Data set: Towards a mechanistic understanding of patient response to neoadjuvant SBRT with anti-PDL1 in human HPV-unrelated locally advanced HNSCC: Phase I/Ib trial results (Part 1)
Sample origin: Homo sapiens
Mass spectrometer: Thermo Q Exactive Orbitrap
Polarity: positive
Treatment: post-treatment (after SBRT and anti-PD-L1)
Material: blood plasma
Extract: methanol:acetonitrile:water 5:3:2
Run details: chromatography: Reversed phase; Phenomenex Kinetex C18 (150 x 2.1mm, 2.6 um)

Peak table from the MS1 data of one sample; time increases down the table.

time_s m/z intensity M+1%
38 240.967 3.8e5 -
38 200.068 3.1e5 -
38 293.022 3.1e5 -
38 286.907 3.0e5 -
38 475.002 2.3e5 -
38 234.894 2.3e5 -
38 376.941 1.6e5 -
38 237.973 1.3e5 -
38 207.014 3.4e5 -
38 155.043 3.3e5 -
38 365.105 3.3e5 -
38 265.023 3.2e5 -
38 384.973 3.1e5 -
38 133.061 3.1e5 -
38 276.878 2.9e5 -
38 308.954 2.7e5 -
38 241.008 2.6e5 -
38 284.995 2.5e5 -
38 306.977 2.4e5 -
38 98.513 2.2e5 -
38 150.932 2.2e5 -
38 222.972 2.2e5 -
38 139.531 1.7e5 -
38 298.052 1.5e5 -
38 278.893 1.1e5 -
38 315.066 9.2e4 -
39 276.119 2.5e5 -
39 258.818 2.4e5 -
39 200.859 2.1e5 -
39 366.913 2.0e5 -
39 98.919 1.2e5 -
39 380.922 1.1e5 -
39 89.507 1.1e5 -
39 259.079 3.7e5 -
39 119.084 3.1e5 -
39 141.066 2.7e5 -
39 117.068 2.6e5 -
39 134.027 2.6e5 -
39 214.051 1.6e5 -
39 144.992 1.1e5 -
39 142.047 1.1e5 -
39 171.063 1.1e5 -
40 236.998 3.8e5 -
40 250.973 3.8e5 -
40 119.049 3.7e5 -
40 268.104 3.5e5 -
40 210.050 3.4e5 -
40 69.071 3.4e5 -
40 248.149 3.4e5 -
40 85.029 3.3e5 -
40 189.073 3.2e5 -
40 189.123 3.1e5 -
40 181.008 3.1e5 -
40 100.113 3.1e5 -
40 186.112 3.0e5 -
40 186.019 2.9e5 -
40 175.048 2.6e5 -
40 325.014 2.5e5 -
40 245.077 2.5e5 -
40 290.159 2.5e5 -
40 154.990 2.5e5 -
40 178.134 2.4e5 -
40 113.035 2.2e5 -
40 154.084 1.9e5 -
40 231.084 1.8e5 -
40 219.097 1.7e5 -
40 174.014 1.7e5 -
40 249.045 1.5e5 -
40 199.021 1.5e5 -
40 99.044 1.5e5 -
40 199.155 1.5e5 -
40 173.042 1.4e5 -
40 94.066 1.4e5 -
40 121.975 1.4e5 -
40 293.097 1.3e5 -
40 205.082 1.2e5 -
40 124.076 1.1e5 -
40 370.073 1.1e5 -
40 181.053 1.1e5 -
40 141.959 9.4e4 -
40 332.958 3.0e5 -
40 132.987 2.9e5 -
40 182.985 2.7e5 -
40 209.092 2.3e5 -
40 111.537 2.2e5 -
40 97.534 2.0e5 -
40 188.035 1.9e5 -
40 170.042 1.8e5 -
40 180.087 1.8e5 -
40 345.129 1.8e5 -
40 171.076 1.5e5 -
40 332.095 1.2e5 -
40 100.029 1.1e5 -
40 243.027 1.1e5 -
40 112.051 9.1e4 -
40 178.009 8.3e4 -
40 258.865 3.4e5 -
40 232.154 2.8e5 -
40 158.003 2.4e5 -
40 157.083 2.3e5 -
40 219.047 1.9e5 -
40 239.149 1.7e5 -
40 154.050 1.5e5 -
40 134.039 1.2e5 -
40 111.021 1.2e5 -
40 174.149 9.5e4 -
40 96.045 9.3e4 -
40 171.552 9.1e4 -
41 200.907 3.6e5 -
41 284.889 3.3e5 -
41 183.975 3.1e5 -
41 124.938 3.0e5 -
41 180.904 2.9e5 -
41 224.885 2.6e5 -
41 320.865 2.4e5 -
41 280.847 2.2e5 -
41 310.999 2.2e5 -
41 260.862 2.1e5 -
41 282.844 1.6e5 -
41 172.956 1.6e5 -
41 382.966 1.5e5 -
41 202.904 1.4e5 -
41 442.970 1.3e5 -
41 112.040 7.2e4 -
41 240.180 8.6e4 -
41 382.865 2.7e5 -
41 110.060 2.4e5 -
41 614.776 1.9e5 -
41 261.037 1.5e5 -
41 255.232 1.1e5 -
41 199.180 9.1e4 -
41 278.881 9.1e4 -
41 646.802 7.9e4 -
41 246.854 7.6e4 -
41 244.856 7.1e4 -
41 673.850 6.9e4 -
41 185.128 6.4e4 -
41 173.916 5.9e4 -
41 228.232 5.5e4 -
41 112.087 4.8e4 -
41 177.958 4.3e4 -
41 292.102 3.5e4 -
42 120.966 2.8e5 -
42 146.081 2.4e5 -
42 102.092 1.7e5 -
42 156.984 1.7e5 -
42 97.077 1.6e5 -
42 582.207 1.5e5 53
42 163.060 1.4e5 -
42 198.010 8.8e4 -
42 360.883 7.9e4 -
42 97.029 6.2e4 -
42 253.110 3.0e5 -
42 171.149 2.2e5 -
42 84.058 1.6e5 -
42 660.837 1.2e5 -
42 100.989 1.0e5 -
42 508.188 1.0e5 -
42 593.157 8.4e4 -
42 75.045 7.4e4 -
42 98.061 6.7e4 -
42 204.087 6.3e4 -
42 144.138 6.3e4 -
42 157.061 5.9e4 -
42 75.101 4.0e4 -
42 251.112 2.9e5 -
42 154.086 1.2e5 -
42 338.902 5.3e4 -
42 158.981 5.2e4 -
42 274.092 4.6e4 -
42 113.108 4.4e4 -
42 115.958 3.6e4 -
43 310.113 7.6e4 -
43 667.176 5.6e4 -
43 413.191 5.0e4 -
43 150.077 3.9e4 -
43 267.012 3.8e4 -
43 125.071 1.2e5 -
43 174.128 3.3e4 -
43 127.059 2.7e4 -
44 218.984 2.1e5 -
44 201.984 1.9e5 -
44 116.011 5.5e4 -
44 137.071 3.5e4 -
44 200.201 3.4e4 -
44 164.070 3.3e4 -
44 133.968 2.6e4 -
44 161.006 2.5e4 -
44 195.088 1.1e5 -
44 187.071 4.4e4 -
44 520.139 4.2e4 -
44 185.030 3.6e4 -
44 144.982 3.5e4 -
44 150.039 3.3e4 -
44 182.104 3.3e4 -
44 140.082 2.9e4 -
44 188.035 2.8e4 -
44 85.048 2.8e4 -
44 199.133 2.7e4 -
44 84.056 2.0e5 -
